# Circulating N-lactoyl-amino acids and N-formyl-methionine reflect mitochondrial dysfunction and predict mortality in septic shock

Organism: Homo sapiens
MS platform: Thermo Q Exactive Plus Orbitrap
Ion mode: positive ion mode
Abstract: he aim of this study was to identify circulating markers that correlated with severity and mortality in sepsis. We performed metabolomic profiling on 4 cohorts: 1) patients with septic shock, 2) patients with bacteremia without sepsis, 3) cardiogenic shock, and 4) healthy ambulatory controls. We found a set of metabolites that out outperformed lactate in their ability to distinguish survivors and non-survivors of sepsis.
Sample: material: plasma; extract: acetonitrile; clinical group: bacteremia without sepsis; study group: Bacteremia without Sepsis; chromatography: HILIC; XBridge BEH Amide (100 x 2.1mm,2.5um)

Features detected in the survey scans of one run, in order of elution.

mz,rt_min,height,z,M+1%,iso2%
493.408,6.12,1.5e5,-,-,-
438.916,6.14,7.5e5,-,-,-
914.903,6.14,5.3e5,-,-,-
264.118,6.14,5.1e5,-,-,-
105.004,6.14,4.4e5,-,-,-
563.431,6.14,4.2e5,2,111,-
460.924,6.14,4.0e5,-,-,-
955.903,6.14,3.3e5,-,-,-
340.882,6.14,3.2e5,-,-,-
680.874,6.14,2.7e5,-,-,-
542.068,6.14,2.7e5,-,-,-
463.886,6.14,2.6e5,-,-,-
833.400,6.14,2.6e5,2,73,-
692.854,6.14,2.4e5,-,-,-
739.417,6.14,2.3e5,-,-,-
269.031,6.14,2.2e5,-,-,-
308.990,6.14,1.9e5,-,-,-
187.023,6.14,1.9e5,-,-,-
669.395,6.14,1.9e5,2,90,-
520.944,6.14,1.7e5,-,-,-
892.918,6.14,1.7e5,-,-,-
587.393,6.14,1.5e5,-,-,-
815.858,6.14,1.1e5,-,-,-
750.896,6.16,9.2e5,-,-,-
738.916,6.16,8.7e5,-,-,-
656.913,6.16,8.7e5,-,-,-
615.912,6.16,8.3e5,-,-,-
586.891,6.16,7.7e5,-,-,-
697.915,6.16,7.6e5,-,-,-
574.910,6.16,7.5e5,-,-,-
820.919,6.16,6.5e5,-,-,-
686.435,6.16,5.7e5,2,44,-
943.924,6.16,4.6e5,-,-,-
105.029,6.16,4.5e5,-,-,-
439.925,6.16,4.4e5,-,-,-
768.439,6.16,3.9e5,-,-,-
545.889,6.16,3.6e5,-,-,-
522.430,6.16,3.2e5,-,-,-
517.990,6.16,2.8e5,-,-,-
803.878,6.16,2.7e5,-,-,-
903.423,6.16,2.6e5,-,-,-
524.952,6.16,2.5e5,-,-,-
616.413,6.16,2.5e5,-,-,-
481.915,6.16,2.5e5,-,-,-
698.416,6.16,2.5e5,-,-,-
824.970,6.16,2.3e5,-,-,-
706.933,6.16,2.2e5,-,-,-
378.921,6.16,2.2e5,-,-,-
705.957,6.16,1.4e5,-,-,-
485.986,6.18,8.7e5,-,-,-
492.907,6.18,8.0e5,-,-,-
87.977,6.18,6.7e5,-,-,-
645.936,6.18,6.3e5,1,25,-
518.966,6.18,6.3e5,-,-,-
602.922,6.18,6.1e5,-,-,-
727.436,6.18,5.6e5,2,87,-
78.107,6.18,4.1e5,-,-,-
292.946,6.18,3.6e5,-,-,-
891.443,6.18,2.9e5,2,145,-
592.953,6.18,2.8e5,-,-,-
821.420,6.18,2.7e5,-,-,-
612.984,6.18,2.4e5,-,-,-
575.412,6.18,2.2e5,-,-,-
186.978,6.18,2.1e5,-,-,-
606.956,6.18,2.0e5,-,-,-
541.951,6.18,1.8e5,-,-,-
108.249,6.18,1.7e5,-,-,-
145.988,6.18,1.7e5,-,-,-
136.048,6.18,1.5e5,-,-,-
648.891,6.18,1.5e5,-,-,-
89.880,6.18,1.2e5,-,-,-
73.238,6.18,1.0e5,-,-,-
660.963,6.20,8.6e5,-,-,-
633.453,6.20,6.0e5,2,64,-
269.022,6.20,5.7e5,-,-,-
75.444,6.20,5.5e5,-,-,-
645.435,6.20,4.2e5,-,-,-
268.970,6.20,3.9e5,-,-,-
292.976,6.20,3.7e5,-,-,-
810.915,6.20,3.5e5,-,-,-
187.009,6.20,3.3e5,-,-,-
105.006,6.20,3.0e5,-,-,-
212.972,6.20,2.7e5,-,-,-
128.962,6.20,2.3e5,-,-,-
534.410,6.20,2.0e5,-,-,-
123.003,6.20,2.0e5,-,-,-
105.042,6.20,1.8e5,-,-,-
834.878,6.20,1.4e5,-,-,-
128.949,6.22,9.2e5,-,-,-
907.982,6.22,8.7e5,1,19,-
919.963,6.22,8.4e5,-,-,-
662.475,6.22,8.3e5,2,40,-
703.476,6.22,8.1e5,-,-,-
931.943,6.22,6.1e5,-,-,-
785.479,6.22,6.0e5,-,-,-
720.015,6.22,5.5e5,-,-,-
500.991,6.22,5.5e5,-,-,-
854.999,6.22,5.4e5,2,63,-
838.462,6.22,5.4e5,-,-,-
896.001,6.22,5.3e5,-,-,-
826.481,6.22,5.1e5,2,63,-
742.967,6.22,5.1e5,-,-,-
867.481,6.22,5.0e5,-,-,-
268.948,6.22,4.5e5,-,-,-
884.020,6.22,4.2e5,-,-,-
920.464,6.22,4.2e5,-,-,-
451.905,6.22,4.0e5,-,-,-
604.433,6.22,3.7e5,-,-,-
684.925,6.22,3.5e5,-,-,-
481.428,6.22,3.3e5,-,-,-
84.556,6.22,3.2e5,-,-,-
657.414,6.22,3.0e5,-,-,-
169.980,6.22,2.7e5,-,-,-
186.966,6.22,2.4e5,-,-,-
399.927,6.22,2.4e5,-,-,-
868.955,6.22,2.3e5,-,-,-
989.984,6.22,2.3e5,-,-,-
459.921,6.22,2.2e5,-,-,-
96.329,6.22,1.8e5,-,-,-
874.402,6.22,1.7e5,-,-,-
974.923,6.22,1.7e5,-,-,-
906.973,6.22,1.4e5,-,-,-
80.769,6.22,1.3e5,-,-,-
551.451,6.24,9.5e5,-,-,-
878.961,6.24,9.3e5,2,53,-
704.953,6.24,8.3e5,-,-,-
744.477,6.24,8.1e5,2,49,-
350.979,6.24,7.8e5,-,-,-
187.002,6.24,7.5e5,-,-,-
270.977,6.24,7.3e5,-,-,-
674.456,6.24,7.3e5,2,55,-
813.999,6.24,7.2e5,2,50,-
350.984,6.24,7.0e5,-,-,-
510.449,6.24,7.0e5,2,40,-
786.954,6.24,6.6e5,-,-,-
902.922,6.24,6.1e5,-,-,-
861.921,6.24,5.9e5,-,-,-
732.497,6.24,5.8e5,-,-,-
592.452,6.24,5.8e5,-,-,-
376.967,6.24,5.4e5,-,-,-
646.912,6.24,5.3e5,-,-,-
802.017,6.24,5.1e5,-,-,-
797.460,6.24,4.8e5,2,51,-
809.440,6.24,4.4e5,-,-,-
996.906,6.24,4.4e5,-,-,-
984.925,6.24,3.9e5,-,-,-
973.447,6.24,3.6e5,-,-,-
950.960,6.24,3.4e5,-,-,-
937.003,6.24,3.4e5,-,-,-
564.909,6.24,3.3e5,-,-,-
932.444,6.24,3.3e5,-,-,-
844.880,6.24,3.2e5,-,-,-
278.944,6.24,3.2e5,-,-,-
623.953,6.24,3.1e5,-,-,-
554.999,6.24,3.0e5,-,-,-
442.950,6.24,2.9e5,-,-,-
780.419,6.24,2.6e5,-,-,-
745.622,6.24,2.3e5,-,-,-
71.657,6.24,2.0e5,-,-,-
766.928,6.24,1.9e5,-,-,-
915.902,6.24,1.6e5,-,-,-
664.997,6.24,1.4e5,-,-,-
520.919,6.25,6.9e5,-,-,-
728.914,6.25,4.6e5,-,-,-
294.938,6.25,4.1e5,-,-,-
542.927,6.25,3.2e5,-,-,-
967.885,6.25,2.6e5,-,-,-
482.906,6.25,2.6e5,-,-,-
856.860,6.25,2.6e5,-,-,-
128.905,6.25,2.5e5,-,-,-
187.012,6.25,2.2e5,-,-,-
938.863,6.25,2.2e5,-,-,-
751.896,6.25,1.8e5,-,-,-
128.963,6.25,1.8e5,-,-,-
106.971,6.25,1.5e5,-,-,-
78.956,6.25,1.4e5,-,-,-
422.884,6.27,5.1e5,-,-,-
356.913,6.27,4.3e5,-,-,-
128.960,6.27,3.7e5,-,-,-
400.903,6.27,2.7e5,-,-,-
208.938,6.27,1.6e5,-,-,-
544.880,6.27,1.4e5,-,-,-
545.019,6.29,9.2e5,-,-,-
486.977,6.29,8.8e5,-,-,-
503.008,6.29,8.3e5,-,-,-
441.034,6.29,7.4e5,-,-,-
140.068,6.29,6.1e5,-,-,-
244.079,6.29,5.5e5,-,-,-
318.900,6.29,4.8e5,-,-,-
568.980,6.29,4.6e5,-,-,-
340.882,6.29,3.5e5,-,-,-
296.918,6.29,3.4e5,-,-,-
225.034,6.29,3.3e5,-,-,-
209.073,6.29,2.9e5,-,-,-
585.011,6.29,2.7e5,-,-,-
402.882,6.29,1.9e5,-,-,-
674.943,6.29,1.5e5,-,-,-
424.864,6.29,1.1e5,-,-,-
198.085,6.31,8.6e5,1,7,-
443.013,6.31,6.4e5,1,23,-
